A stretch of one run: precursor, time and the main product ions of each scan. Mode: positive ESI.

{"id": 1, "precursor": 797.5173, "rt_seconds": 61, "mz": [149.1004, 277.2192, 309.2762, 310.2836, 403.2455, 417.2614, 601.3744, 615.3826, 617.4081, 797.5185], "intensity": [1, 2, 9, 3, 2, 3, 2, 1, 1, 100]}

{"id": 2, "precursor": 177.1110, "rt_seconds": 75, "mz": [97.9948, 101.0037, 106.9987, 107.9940, 116.0049, 125.0099, 137.0032, 146.0077, 147.0039, 148.0033], "intensity": [17, 21, 23, 10, 100, 32, 15, 40, 18, 5]}

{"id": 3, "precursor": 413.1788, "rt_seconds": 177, "mz": [131.0889, 145.0984, 157.0994, 159.0844, 171.1278, 179.0139, 211.0918, 333.1426, 411.1720, 413.1784], "intensity": [8, 5, 12, 5, 7, 5, 5, 5, 5, 100]}

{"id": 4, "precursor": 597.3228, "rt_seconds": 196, "mz": [157.0993, 291.1936, 309.2075, 313.1745, 365.1865, 469.1984, 499.2489, 551.2838, 581.3249, 597.3229], "intensity": [10, 11, 9, 6, 7, 7, 6, 7, 6, 100]}

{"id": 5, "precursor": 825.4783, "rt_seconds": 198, "mz": [207.1342, 481.2739, 729.4500, 730.4531, 731.4585, 743.4705, 747.4697, 761.4799, 762.4799, 825.4764], "intensity": [9, 9, 30, 16, 14, 8, 10, 33, 23, 100]}

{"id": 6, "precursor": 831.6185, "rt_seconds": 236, "mz": [109.1002, 121.1003, 133.0987, 135.1158, 161.1327, 301.2147, 645.5225, 753.5804, 813.6113, 831.6197], "intensity": [29, 21, 23, 24, 22, 22, 23, 21, 25, 100]}

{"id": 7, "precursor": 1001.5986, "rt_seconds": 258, "mz": [285.2388, 304.2566, 423.2723, 487.2868, 488.2882, 503.2498, 535.2876, 537.3023, 538.3066, 539.3066], "intensity": [4, 3, 4, 50, 16, 4, 3, 100, 32, 9]}

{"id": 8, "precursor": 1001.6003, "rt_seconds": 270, "mz": [303.2485, 353.2696, 482.3260, 487.2139, 487.2874, 488.2906, 489.2945, 537.3037, 538.3065, 539.3090], "intensity": [3, 3, 2, 2, 100, 35, 10, 82, 27, 6]}

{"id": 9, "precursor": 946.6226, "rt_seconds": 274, "mz": [211.2056, 285.2419, 286.2417, 303.2538, 304.2584, 465.3142, 484.3465, 484.7857, 487.2880, 488.2897], "intensity": [8, 21, 10, 26, 11, 6, 5, 5, 100, 8]}

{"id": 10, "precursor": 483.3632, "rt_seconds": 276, "mz": [156.0346, 211.2051, 212.2079, 213.2121, 229.2169, 285.2426, 286.2484, 303.2528, 304.2572, 483.3661], "intensity": [11, 39, 9, 9, 10, 100, 23, 95, 22, 45]}

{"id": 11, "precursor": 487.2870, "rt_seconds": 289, "mz": [121.1017, 219.2111, 237.2243, 254.1015, 255.2389, 311.2592, 485.3376, 487.2878], "intensity": [5, 8, 12, 6, 5, 8, 7, 100]}

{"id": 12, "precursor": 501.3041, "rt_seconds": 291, "mz": [285.1798, 297.1353, 303.1849, 345.1742, 423.1902, 441.1997, 498.3104, 499.3019, 501.3043], "intensity": [4, 5, 15, 8, 10, 6, 4, 6, 100]}

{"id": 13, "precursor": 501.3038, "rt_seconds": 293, "mz": [261.1154, 279.1275, 297.1354, 303.1850, 423.2008, 501.3029], "intensity": [7, 5, 8, 11, 8, 100]}

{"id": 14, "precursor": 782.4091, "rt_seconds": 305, "mz": [275.1978, 293.2109, 311.2559, 329.2648, 357.1899, 513.3029, 514.3055, 515.3044, 708.3649, 782.4036], "intensity": [13, 10, 6, 7, 7, 100, 37, 6, 6, 26]}

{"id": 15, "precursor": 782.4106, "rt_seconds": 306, "mz": [275.2017, 293.2061, 329.2632, 406.1879, 471.2845, 513.3015, 514.3093, 515.3060, 782.4105], "intensity": [7, 6, 8, 7, 4, 100, 21, 7, 29]}

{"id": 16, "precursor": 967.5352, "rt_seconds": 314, "mz": [159.1384, 272.1739, 349.1700, 471.2484, 578.3452, 735.3920, 736.4113, 817.4737, 818.4800, 967.5363], "intensity": [4, 4, 3, 3, 3, 4, 2, 4, 3, 100]}

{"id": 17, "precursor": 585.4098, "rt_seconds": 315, "mz": [293.2076, 294.2169, 299.2034, 309.2034, 315.1916, 316.1925, 317.1977], "intensity": [15, 4, 5, 4, 100, 27, 4]}

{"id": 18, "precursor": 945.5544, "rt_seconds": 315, "mz": [134.0969, 159.1371, 215.1279, 239.1399, 291.1715, 360.2365, 471.2718, 816.4766, 817.4755, 818.4799], "intensity": [39, 32, 56, 15, 27, 18, 65, 100, 53, 17]}

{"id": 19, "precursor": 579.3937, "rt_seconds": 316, "mz": [209.1933, 293.2087, 294.2115, 295.2076, 309.2032, 310.2064, 311.2169, 327.1815, 345.1953, 579.3970], "intensity": [5, 100, 20, 4, 71, 12, 4, 14, 11, 9]}

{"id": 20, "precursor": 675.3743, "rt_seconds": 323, "mz": [235.0911, 338.2652, 365.1380, 409.1931, 431.2369, 479.2311, 507.2324, 586.3215, 657.3774, 675.3752], "intensity": [6, 6, 5, 8, 5, 12, 9, 4, 5, 100]}

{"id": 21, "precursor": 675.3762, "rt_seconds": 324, "mz": [390.1801, 409.1858, 433.2482, 479.2312, 480.2346, 507.2202, 508.2251, 586.3288, 605.3359, 675.3755], "intensity": [3, 3, 3, 13, 5, 10, 3, 6, 3, 100]}

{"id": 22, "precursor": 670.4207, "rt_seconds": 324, "mz": [669.4185, 670.4215], "intensity": [100, 39]}

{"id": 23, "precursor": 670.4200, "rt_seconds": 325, "mz": [243.1164, 335.1928, 399.2502, 670.4203], "intensity": [8, 6, 14, 100]}

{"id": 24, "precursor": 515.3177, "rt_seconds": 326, "mz": [263.2353, 268.1255, 403.3083, 499.3366, 513.3019, 513.3633, 515.3191], "intensity": [15, 7, 10, 5, 17, 7, 100]}

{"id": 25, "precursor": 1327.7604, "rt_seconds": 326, "mz": [653.4006, 675.3771, 676.3775, 677.3774, 678.3798], "intensity": [3, 100, 49, 10, 3]}

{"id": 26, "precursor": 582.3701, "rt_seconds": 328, "mz": [155.0669, 171.0660, 230.1127, 243.1243, 259.1151, 260.1251, 293.2053, 315.1906, 469.2437, 582.3693], "intensity": [4, 5, 4, 5, 6, 3, 4, 5, 4, 100]}

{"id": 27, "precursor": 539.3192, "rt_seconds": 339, "mz": [156.0745, 215.0923, 425.2131, 537.3397, 539.3190], "intensity": [6, 6, 5, 100, 82]}

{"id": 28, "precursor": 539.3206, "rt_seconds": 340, "mz": [171.0622, 185.0405, 199.0951, 271.1427, 431.2815, 537.3394, 539.3210], "intensity": [5, 5, 7, 7, 4, 90, 100]}

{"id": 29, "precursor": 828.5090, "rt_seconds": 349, "mz": [515.3167, 516.3206, 517.3193, 647.3616, 648.3640, 732.4140, 743.4552, 744.4551, 745.4711, 828.5104], "intensity": [44, 15, 8, 32, 18, 20, 42, 25, 8, 100]}

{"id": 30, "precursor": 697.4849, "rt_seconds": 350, "mz": [227.2073, 337.1060, 359.2136, 361.2269, 697.4824], "intensity": [3, 4, 3, 3, 100]}

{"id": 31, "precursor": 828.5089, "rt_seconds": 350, "mz": [515.3174, 516.3238, 647.3612, 648.3669, 732.4127, 733.4226, 743.4576, 744.4574, 745.4658, 828.5103], "intensity": [32, 8, 76, 27, 13, 11, 40, 18, 8, 100]}

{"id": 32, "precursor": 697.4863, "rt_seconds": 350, "mz": [206.0959, 697.4854], "intensity": [3, 100]}

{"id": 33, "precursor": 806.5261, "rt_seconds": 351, "mz": [100.1121, 211.0968, 437.2644, 438.2711, 515.3192, 516.3199, 533.3561, 534.3575, 788.5221, 806.5260], "intensity": [31, 19, 63, 17, 100, 20, 68, 27, 15, 18]}

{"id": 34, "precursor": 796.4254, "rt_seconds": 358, "mz": [331.2773, 463.2478, 609.3664, 721.3887, 722.4058, 796.4274], "intensity": [5, 11, 7, 8, 7, 100]}

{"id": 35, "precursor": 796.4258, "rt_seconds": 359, "mz": [164.1057, 356.1597, 435.2642, 463.2640, 578.3174, 672.2992, 721.3940, 722.4023, 723.3977, 796.4264], "intensity": [3, 3, 3, 5, 3, 3, 8, 6, 3, 100]}

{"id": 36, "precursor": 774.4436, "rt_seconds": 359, "mz": [126.0548, 134.0952, 162.0912, 164.1067, 190.0855, 289.1520, 450.2387, 458.3011, 486.2951, 774.4432], "intensity": [15, 17, 24, 81, 31, 14, 15, 22, 16, 100]}

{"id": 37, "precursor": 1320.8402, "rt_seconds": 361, "mz": [732.4161, 733.4146, 828.5106, 828.6120, 829.3557, 829.5117, 830.5135, 831.5188], "intensity": [11, 6, 100, 7, 2, 53, 11, 4]}

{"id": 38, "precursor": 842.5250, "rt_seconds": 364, "mz": [447.2628, 515.3164, 516.3237, 673.4129, 674.4180, 757.4659, 758.4838, 760.4271, 772.4560, 842.5243], "intensity": [8, 16, 9, 13, 9, 17, 14, 8, 10, 100]}

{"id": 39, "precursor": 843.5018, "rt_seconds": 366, "mz": [483.2568, 673.4197, 721.3951, 726.4545, 727.4596, 757.4643, 758.4730, 772.4638, 773.4722, 843.5014], "intensity": [2, 3, 2, 2, 3, 2, 3, 5, 3, 100]}

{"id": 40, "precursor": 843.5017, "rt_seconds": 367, "mz": [544.3132, 596.3448, 721.3838, 723.3898, 726.4585, 757.4719, 758.4731, 772.4615, 773.4647, 843.5013], "intensity": [2, 2, 2, 2, 2, 3, 2, 6, 3, 100]}

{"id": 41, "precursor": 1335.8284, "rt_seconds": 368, "mz": [297.1794, 515.3173, 517.3229, 842.5272, 843.4996, 844.5021, 845.5142, 846.4904, 1319.8245], "intensity": [4, 6, 4, 4, 100, 55, 16, 4, 7]}

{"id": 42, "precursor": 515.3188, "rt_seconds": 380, "mz": [109.1023, 247.2375, 265.2542, 283.2577, 339.2876, 357.2982, 515.3188], "intensity": [5, 7, 19, 9, 22, 23, 100]}

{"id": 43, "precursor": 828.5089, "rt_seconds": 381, "mz": [447.2435, 647.3592, 648.3544, 661.3838, 732.4090, 743.4592, 744.4646, 807.5406, 826.4872, 828.5049], "intensity": [9, 11, 11, 9, 17, 23, 15, 13, 12, 100]}

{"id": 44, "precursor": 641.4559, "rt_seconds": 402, "mz": [105.0705, 641.4587], "intensity": [7, 100]}

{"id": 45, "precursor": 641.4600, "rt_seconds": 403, "mz": [107.0852, 285.2386, 479.3756, 641.4588], "intensity": [3, 3, 4, 100]}

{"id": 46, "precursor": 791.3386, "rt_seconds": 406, "mz": [259.1402, 351.1829, 366.0606, 676.2571, 677.2622, 678.2518, 678.3201, 679.2555, 789.3360, 791.3395], "intensity": [7, 6, 7, 35, 19, 32, 8, 11, 83, 100]}

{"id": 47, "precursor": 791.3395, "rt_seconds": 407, "mz": [220.0945, 333.1762, 366.0715, 580.2064, 676.2557, 677.2581, 678.2528, 679.2551, 789.3410, 791.3382], "intensity": [6, 6, 6, 4, 30, 21, 53, 15, 88, 100]}

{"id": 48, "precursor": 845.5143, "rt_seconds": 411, "mz": [661.3795, 662.3823, 746.4283, 757.4740, 758.4756, 774.4682, 775.4735, 842.5261, 843.5268, 845.5145], "intensity": [21, 13, 10, 27, 11, 7, 6, 41, 28, 100]}

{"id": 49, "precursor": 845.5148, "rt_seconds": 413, "mz": [661.3759, 662.3848, 728.4711, 757.4705, 758.4794, 774.4775, 775.4990, 842.5251, 843.5226, 845.5150], "intensity": [9, 6, 5, 8, 9, 6, 5, 30, 22, 100]}

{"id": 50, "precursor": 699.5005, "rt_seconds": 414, "mz": [133.0856, 165.1300, 221.1465, 313.2708, 427.2129, 467.3731, 468.3756, 503.3081, 699.5007], "intensity": [3, 4, 2, 3, 3, 8, 3, 5, 100]}

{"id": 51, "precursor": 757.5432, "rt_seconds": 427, "mz": [163.1132, 285.2433, 757.5430], "intensity": [4, 2, 100]}

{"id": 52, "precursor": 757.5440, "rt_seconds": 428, "mz": [273.1774, 285.2419, 313.2752, 512.3788, 699.5088, 725.5149, 753.4975, 754.4461, 755.4447, 757.5442], "intensity": [1, 1, 1, 1, 1, 1, 1, 1, 1, 100]}

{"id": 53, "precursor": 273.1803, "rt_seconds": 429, "mz": [105.0678, 181.0893, 182.0968, 193.1935, 194.1991, 196.1120, 228.0981, 230.2176, 248.2325, 273.1796], "intensity": [4, 7, 6, 4, 14, 7, 4, 8, 3, 100]}

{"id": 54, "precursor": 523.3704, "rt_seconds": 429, "mz": [273.1801, 274.1829, 283.1808, 297.1802, 327.2032, 341.3042, 359.3182, 523.3706], "intensity": [100, 28, 5, 18, 6, 8, 4, 62]}

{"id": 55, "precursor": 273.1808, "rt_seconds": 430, "mz": [109.1000, 110.1027, 181.0864, 193.1951, 194.1965, 195.2040, 212.2116, 230.2194, 231.2223, 273.1802], "intensity": [6, 5, 5, 5, 26, 4, 7, 17, 5, 100]}

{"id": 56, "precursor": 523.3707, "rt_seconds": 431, "mz": [267.2679, 268.2693, 273.1798, 274.1837, 297.1759, 341.3059, 342.3102, 359.3148, 360.3165, 523.3699], "intensity": [14, 3, 100, 14, 4, 27, 10, 11, 9, 61]}

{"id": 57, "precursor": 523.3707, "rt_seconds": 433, "mz": [267.2671, 273.1786, 274.1827, 285.2795, 297.1784, 341.3047, 342.3087, 343.3104, 359.3143, 523.3696], "intensity": [53, 100, 17, 12, 11, 96, 19, 11, 32, 51]}

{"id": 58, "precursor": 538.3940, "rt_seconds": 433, "mz": [267.1590, 267.2672, 268.2730, 273.1788, 285.2766, 303.1833, 341.3048, 342.3065, 359.3152, 360.3190], "intensity": [4, 28, 7, 13, 7, 9, 78, 26, 100, 16]}

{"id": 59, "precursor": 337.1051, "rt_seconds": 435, "mz": [301.2880, 319.3006, 321.2544, 337.1046], "intensity": [13, 13, 7, 100]}

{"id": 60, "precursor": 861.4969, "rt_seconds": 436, "mz": [273.1819, 319.1522, 523.3757, 605.2965, 647.3718, 705.3742, 857.5435, 858.5226, 859.4931, 861.4953], "intensity": [19, 8, 9, 9, 10, 9, 10, 10, 12, 100]}

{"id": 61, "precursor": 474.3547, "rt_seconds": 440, "mz": [167.0411, 172.0954, 229.2094, 248.1247, 249.1265, 442.3267, 444.3469, 471.2246, 472.3376, 474.3556], "intensity": [3, 3, 3, 24, 6, 3, 4, 3, 12, 100]}

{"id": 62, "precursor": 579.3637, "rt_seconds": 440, "mz": [273.1792, 274.1832, 285.1775, 303.1844, 321.1943, 329.1722, 330.1740, 355.2184, 397.3453, 514.3889], "intensity": [55, 14, 10, 13, 7, 100, 19, 7, 8, 7]}

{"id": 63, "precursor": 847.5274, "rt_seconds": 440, "mz": [215.1349, 273.1794, 519.3019, 535.2925, 543.3416, 561.4039, 843.4789, 844.4974, 845.4982, 847.5281], "intensity": [7, 5, 9, 9, 7, 4, 7, 12, 26, 100]}

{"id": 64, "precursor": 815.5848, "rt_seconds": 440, "mz": [273.1808, 313.2740, 357.1478, 589.3127, 601.4423, 634.4331, 811.4754, 812.4738, 813.4818, 815.5847], "intensity": [11, 8, 7, 8, 7, 6, 11, 9, 13, 100]}

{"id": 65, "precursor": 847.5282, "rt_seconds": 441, "mz": [273.1818, 399.3078, 621.4274, 633.4418, 747.4113, 832.6365, 833.5814, 843.4801, 845.4986, 847.5299], "intensity": [9, 5, 6, 5, 5, 5, 5, 6, 30, 100]}

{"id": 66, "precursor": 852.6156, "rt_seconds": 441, "mz": [269.1793, 273.1773, 313.2776, 333.2415, 399.3106, 523.3647, 848.5376, 849.5295, 850.5266, 852.6163], "intensity": [6, 12, 7, 9, 6, 7, 12, 9, 7, 100]}

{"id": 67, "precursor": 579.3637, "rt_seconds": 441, "mz": [267.1614, 273.1796, 274.1836, 303.1834, 329.1723, 330.1773, 379.3982, 397.3447, 495.3689, 513.3828], "intensity": [12, 38, 10, 20, 100, 15, 10, 8, 9, 11]}

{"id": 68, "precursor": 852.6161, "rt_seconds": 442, "mz": [233.1516, 273.1803, 313.2740, 399.3000, 487.3513, 489.3578, 643.4522, 848.5372, 849.5242, 852.6180], "intensity": [6, 14, 5, 4, 4, 4, 4, 6, 13, 100]}

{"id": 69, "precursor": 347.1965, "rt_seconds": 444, "mz": [345.1646, 345.2434, 347.1966], "intensity": [5, 8, 100]}

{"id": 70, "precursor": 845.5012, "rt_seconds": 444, "mz": [361.2980, 469.2714, 519.2961, 535.2900, 641.3862, 703.3983, 713.4077, 799.4567, 843.4866, 845.5007], "intensity": [11, 10, 9, 15, 10, 10, 9, 14, 61, 100]}

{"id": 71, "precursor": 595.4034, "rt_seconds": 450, "mz": [301.2023, 316.1935, 317.1780, 318.1789, 335.1903, 336.1968, 463.2213, 536.2421, 592.5249, 593.3973], "intensity": [6, 5, 100, 18, 64, 9, 6, 7, 5, 18]}

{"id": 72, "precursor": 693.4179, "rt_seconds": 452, "mz": [127.0389, 135.0850, 313.2751, 413.1803, 414.2906, 511.3925, 521.3061, 522.3222, 691.3997, 693.4161], "intensity": [6, 7, 6, 9, 7, 6, 18, 9, 5, 100]}

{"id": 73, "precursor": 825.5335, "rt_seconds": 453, "mz": [317.1764, 335.1908, 497.3081, 498.3112, 569.2909, 612.4765, 821.4979, 822.5074, 823.5175, 825.5314], "intensity": [20, 18, 24, 9, 6, 6, 6, 12, 29, 100]}

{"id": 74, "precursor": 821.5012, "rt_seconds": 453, "mz": [269.1747, 313.2717, 317.1809, 335.1910, 351.2110, 497.3095, 507.4015, 569.2968, 587.4673, 821.5040], "intensity": [17, 43, 42, 23, 17, 53, 44, 13, 17, 100]}

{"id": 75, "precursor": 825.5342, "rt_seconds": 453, "mz": [313.2733, 317.1791, 351.2152, 497.3104, 498.3136, 569.2991, 821.4957, 822.5051, 823.5190, 825.5332], "intensity": [8, 11, 8, 33, 6, 7, 8, 9, 22, 100]}

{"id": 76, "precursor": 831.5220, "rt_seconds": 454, "mz": [497.3217, 535.2889, 536.2859, 537.3019, 538.3165, 603.4609, 827.5377, 828.4962, 829.4955, 831.5211], "intensity": [7, 14, 12, 18, 9, 8, 8, 14, 12, 100]}

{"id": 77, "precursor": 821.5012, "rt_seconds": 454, "mz": [313.2730, 314.2802, 317.1754, 318.1836, 335.1888, 497.3105, 569.2886, 587.4668, 605.4798, 821.5031], "intensity": [44, 18, 45, 26, 29, 41, 26, 16, 19, 100]}

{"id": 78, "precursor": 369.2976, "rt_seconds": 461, "mz": [268.2588, 341.1582, 367.2360, 369.2975], "intensity": [7, 4, 12, 100]}

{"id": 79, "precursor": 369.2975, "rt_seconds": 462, "mz": [327.2236, 341.1647, 367.2379, 369.2973], "intensity": [7, 5, 31, 100]}

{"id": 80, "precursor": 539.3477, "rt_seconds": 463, "mz": [133.0841, 327.2005, 328.2077, 409.2835, 465.2842, 521.3407, 523.4172, 537.3080, 537.3516, 539.3487], "intensity": [4, 29, 10, 11, 6, 4, 6, 5, 4, 100]}

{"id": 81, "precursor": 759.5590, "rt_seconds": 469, "mz": [111.0781, 112.0874, 137.0950, 147.1176, 313.2765, 535.4721, 757.4510, 759.5588], "intensity": [1, 1, 1, 2, 1, 1, 1, 100]}

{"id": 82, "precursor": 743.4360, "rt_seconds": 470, "mz": [145.0972, 185.0423, 301.0954, 335.2608, 465.2077, 519.2921, 520.2957, 542.3945, 741.4390, 743.4338], "intensity": [5, 13, 9, 6, 20, 23, 10, 6, 11, 100]}

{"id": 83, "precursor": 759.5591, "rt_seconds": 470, "mz": [115.1120, 211.2040, 313.2707, 314.2657, 535.4830, 727.5226, 755.4727, 757.4461, 757.4943, 759.5593], "intensity": [3, 1, 1, 2, 1, 1, 1, 3, 1, 100]}

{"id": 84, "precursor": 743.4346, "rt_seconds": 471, "mz": [313.2795, 335.2517, 465.2086, 466.2076, 485.2437, 497.3031, 519.2925, 520.2885, 581.3859, 743.4352], "intensity": [6, 8, 21, 15, 7, 7, 21, 10, 9, 100]}

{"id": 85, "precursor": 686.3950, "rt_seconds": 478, "mz": [171.1191, 207.1408, 281.1758, 285.2415, 313.2708, 347.2499, 491.3717, 492.3757, 509.3828, 686.3942], "intensity": [6, 6, 7, 18, 8, 6, 30, 8, 8, 100]}

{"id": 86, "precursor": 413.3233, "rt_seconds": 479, "mz": [411.2755, 413.3231], "intensity": [5, 100]}

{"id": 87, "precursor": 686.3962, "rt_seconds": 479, "mz": [145.1016, 281.1717, 285.2398, 347.2564, 373.2516, 491.3660, 492.3723, 505.3868, 682.4300, 686.3929], "intensity": [16, 33, 41, 20, 17, 55, 35, 28, 15, 100]}

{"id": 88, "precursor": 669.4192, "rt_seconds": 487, "mz": [195.1018, 315.2292, 347.2543, 369.2367, 413.1781, 414.1892, 491.3711, 497.3093, 498.3098, 669.4180], "intensity": [4, 5, 17, 5, 10, 4, 8, 20, 4, 100]}

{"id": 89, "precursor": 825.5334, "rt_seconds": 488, "mz": [285.2414, 311.2574, 380.2430, 469.2737, 497.3090, 821.5154, 822.4998, 823.5198, 823.6220, 825.5324], "intensity": [9, 10, 9, 14, 10, 12, 14, 47, 7, 100]}

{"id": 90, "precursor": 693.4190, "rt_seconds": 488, "mz": [285.2426, 335.1647, 369.2357, 370.2402, 409.2738, 465.2070, 469.2757, 470.2803, 495.2899, 693.4191], "intensity": [7, 6, 49, 10, 6, 6, 18, 7, 5, 100]}

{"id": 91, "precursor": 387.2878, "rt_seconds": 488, "mz": [161.1403, 385.2132, 385.2732, 385.3444, 387.2879], "intensity": [6, 8, 27, 16, 100]}

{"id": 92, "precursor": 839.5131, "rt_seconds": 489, "mz": [201.0378, 373.1108, 497.3062, 569.3247, 597.3559, 751.4549, 793.4705, 794.4689, 837.4944, 839.5119], "intensity": [13, 11, 30, 9, 8, 9, 35, 9, 20, 100]}

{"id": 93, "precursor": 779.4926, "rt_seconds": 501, "mz": [211.2068, 285.2419, 333.2037, 469.2762, 470.2805, 551.2816, 552.2826, 617.4392, 777.4691, 779.4926], "intensity": [1, 3, 4, 18, 4, 6, 2, 1, 2, 100]}

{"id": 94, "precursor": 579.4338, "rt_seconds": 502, "mz": [163.1462, 300.9733, 301.2104, 302.2166, 303.2232, 323.1918, 325.2109, 326.2150, 381.3521, 579.4315], "intensity": [4, 4, 100, 16, 4, 5, 58, 10, 7, 59]}

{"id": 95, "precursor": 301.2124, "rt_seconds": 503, "mz": [110.1030, 221.2253, 222.2293, 223.2346, 239.2373, 240.2397, 257.2481, 258.2503, 259.2523, 301.2117], "intensity": [3, 5, 14, 4, 3, 6, 2, 21, 4, 100]}

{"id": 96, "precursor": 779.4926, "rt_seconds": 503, "mz": [211.2070, 285.2409, 286.2437, 333.2033, 469.2766, 470.2787, 551.2811, 552.2868, 777.4749, 779.4919], "intensity": [2, 4, 2, 6, 15, 5, 8, 2, 2, 100]}

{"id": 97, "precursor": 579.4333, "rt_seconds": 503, "mz": [301.2106, 302.2139, 302.2737, 303.2213, 323.1978, 325.2123, 326.2137, 381.3484, 577.4014, 579.4347], "intensity": [100, 13, 3, 4, 4, 34, 6, 6, 4, 51]}

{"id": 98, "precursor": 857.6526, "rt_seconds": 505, "mz": [135.1173, 185.0452, 240.2435, 295.1221, 301.2099, 302.2147, 325.2068, 855.4650, 857.6570], "intensity": [8, 5, 9, 8, 100, 17, 6, 7, 34]}

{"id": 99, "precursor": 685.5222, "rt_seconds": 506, "mz": [301.2094, 313.2711, 409.2707, 509.4466, 682.4303, 683.3091, 683.4053, 685.5216], "intensity": [8, 4, 11, 8, 5, 3, 3, 100]}

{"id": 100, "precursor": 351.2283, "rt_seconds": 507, "mz": [350.2952, 351.2270], "intensity": [5, 100]}

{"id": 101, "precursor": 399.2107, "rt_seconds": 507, "mz": [254.1028, 296.2941, 301.2062, 315.1612, 333.1700, 351.1836, 369.1949, 374.1992, 397.2916, 399.2111], "intensity": [4, 4, 3, 3, 3, 3, 3, 4, 4, 100]}

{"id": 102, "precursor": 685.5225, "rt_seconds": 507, "mz": [137.0956, 353.2348, 375.2266, 376.2309, 409.2745, 509.4571, 682.4191, 683.3755, 683.4284, 685.5220], "intensity": [4, 4, 5, 4, 5, 4, 7, 4, 6, 100]}

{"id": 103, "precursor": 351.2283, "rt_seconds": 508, "mz": [219.2081, 349.2469, 351.2271], "intensity": [5, 5, 100]}

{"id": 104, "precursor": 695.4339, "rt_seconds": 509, "mz": [259.1500, 313.2768, 314.2773, 341.3023, 439.1920, 497.3106, 517.3888, 693.4017, 693.4249, 695.4338], "intensity": [12, 7, 6, 10, 10, 41, 7, 7, 7, 100]}

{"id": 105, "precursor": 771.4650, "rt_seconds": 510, "mz": [167.1029, 211.2044, 252.1292, 285.2407, 313.2742, 479.3696, 493.2399, 519.2933, 520.2946, 771.4656], "intensity": [9, 9, 9, 30, 15, 19, 10, 16, 9, 100]}

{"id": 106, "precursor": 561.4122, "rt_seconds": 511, "mz": [109.1019, 260.2326, 283.1187, 301.2109, 302.2142, 303.2166, 307.2645, 333.2005, 559.4182, 561.4126], "intensity": [11, 7, 7, 88, 93, 11, 23, 22, 22, 100]}

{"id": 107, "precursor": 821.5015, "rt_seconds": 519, "mz": [313.2746, 347.1833, 497.3065, 498.3103, 565.2645, 566.2659, 655.4537, 656.4638, 819.4966, 821.5024], "intensity": [5, 12, 24, 7, 6, 5, 5, 4, 4, 100]}

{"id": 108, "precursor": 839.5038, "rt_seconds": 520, "mz": [301.2157, 373.1036, 497.3107, 535.2938, 583.3921, 789.5123, 792.5215, 793.4610, 837.4767, 839.5023], "intensity": [11, 9, 15, 9, 25, 9, 13, 12, 26, 100]}

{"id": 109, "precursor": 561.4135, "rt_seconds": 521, "mz": [123.1157, 301.2110, 302.2136, 303.2150, 307.2603, 333.2027, 334.2043, 544.4435, 559.3936, 561.4130], "intensity": [2, 7, 10, 2, 2, 9, 2, 1, 1, 100]}

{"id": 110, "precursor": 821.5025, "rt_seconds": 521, "mz": [133.0801, 313.2710, 314.2737, 347.1809, 497.3113, 498.3139, 549.4877, 565.2606, 817.5124, 821.4998], "intensity": [3, 7, 3, 8, 14, 6, 4, 4, 4, 100]}

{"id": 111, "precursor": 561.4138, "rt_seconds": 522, "mz": [195.0993, 301.2124, 302.2140, 303.2191, 307.2617, 315.1924, 333.2033, 334.2066, 559.4207, 561.4139], "intensity": [1, 3, 3, 1, 1, 2, 15, 2, 1, 100]}

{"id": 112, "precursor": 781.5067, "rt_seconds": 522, "mz": [335.2186, 469.2751, 470.2856, 539.3206, 553.2938, 681.4115, 777.4781, 778.4769, 779.4946, 781.5066], "intensity": [6, 15, 3, 3, 6, 4, 4, 5, 27, 100]}

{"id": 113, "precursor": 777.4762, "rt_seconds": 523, "mz": [127.0380, 285.2418, 313.2715, 335.2178, 349.2322, 469.2753, 479.3740, 551.2823, 553.3042, 777.4748], "intensity": [11, 25, 26, 14, 12, 60, 17, 12, 14, 100]}

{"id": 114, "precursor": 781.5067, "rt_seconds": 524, "mz": [211.2055, 285.2409, 335.2179, 469.2757, 470.2796, 553.2974, 777.4724, 778.4803, 779.4890, 781.5074], "intensity": [4, 5, 8, 29, 12, 7, 21, 20, 24, 100]}

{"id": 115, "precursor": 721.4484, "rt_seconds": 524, "mz": [202.1692, 275.1627, 285.2386, 313.2680, 469.2792, 470.2832, 493.2410, 494.2396, 719.4236, 721.4488], "intensity": [4, 7, 6, 4, 18, 9, 10, 6, 9, 100]}

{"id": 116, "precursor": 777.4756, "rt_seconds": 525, "mz": [285.2414, 313.2744, 331.1847, 469.2768, 470.2805, 479.3693, 549.2645, 550.2621, 615.4163, 777.4750], "intensity": [9, 4, 5, 36, 9, 5, 9, 4, 3, 100]}

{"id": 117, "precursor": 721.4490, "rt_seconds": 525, "mz": [107.0859, 145.0496, 211.2073, 285.2450, 469.2772, 470.2812, 493.2406, 494.2368, 719.4406, 721.4482], "intensity": [4, 4, 4, 8, 17, 16, 9, 4, 6, 100]}

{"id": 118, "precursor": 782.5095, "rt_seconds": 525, "mz": [313.2702, 469.2776, 470.2827, 539.3234, 550.2656, 553.2960, 778.4743, 779.4910, 780.5001, 782.5122], "intensity": [11, 36, 23, 10, 11, 15, 45, 84, 39, 100]}

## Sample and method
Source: Cyanobacteria
Acquired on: maXis
Dataset: Cyanobacteria Plate 32 33 34
Tags: cyanobacterial extracts
